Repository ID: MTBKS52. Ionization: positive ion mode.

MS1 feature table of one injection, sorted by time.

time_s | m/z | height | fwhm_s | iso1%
987 | 716.697 | 2.1e1 | 7 | -
987 | 500.511 | 1.4e1 | 4 | -
988 | 602.570 | 4.6e1 | 4 | -
988 | 524.522 | 4.5e1 | 4 | -
988 | 406.332 | 4.3e1 | 7 | -
988 | 635.624 | 3.6e1 | 5 | -
988 | 413.281 | 2.9e1 | 4 | -
988 | 503.404 | 1.7e1 | 5 | -
988 | 589.550 | 3.3e1 | 2 | -
988 | 539.536 | 3.2e1 | 2 | -
988 | 505.445 | 2.0e1 | 5 | -
988 | 493.443 | 1.9e1 | 2 | -
988 | 397.342 | 1.7e1 | 3 | -
989 | 616.586 | 4.9e1 | 5 | -
989 | 672.638 | 3.1e1 | 5 | -
989 | 313.238 | 2.9e1 | 5 | -
989 | 551.526 | 2.9e1 | 4 | -
989 | 445.311 | 2.6e1 | 5 | -
989 | 441.341 | 2.6e1 | 4 | -
989 | 443.341 | 2.4e1 | 4 | -
989 | 722.752 | 1.4e1 | 5 | -
989 | 610.614 | 5.9e1 | 5 | -
989 | 581.575 | 3.8e1 | 7 | -
989 | 184.987 | 3.3e1 | 11 | -
989 | 520.487 | 3.2e1 | 9 | -
989 | 631.604 | 2.9e1 | 7 | -
989 | 702.699 | 2.7e1 | 8 | -
989 | 659.624 | 2.5e1 | 6 | -
989 | 391.283 | 2.1e1 | 3 | -
989 | 129.991 | 1.4e1 | 7 | -
990 | 662.655 | 6.1e1 | 15 | -
990 | 605.577 | 4.3e1 | 6 | -
990 | 410.358 | 1.5e1 | 5 | -
990 | 604.585 | 6.6e1 | 5 | -
990 | 596.608 | 5.8e1 | 9 | -
990 | 674.653 | 5.5e1 | 13 | -
990 | 637.626 | 3.6e1 | 5 | -
990 | 587.510 | 2.4e1 | 5 | -
990 | 243.885 | 1.7e1 | 6 | -
991 | 636.632 | 6.8e1 | 8 | -
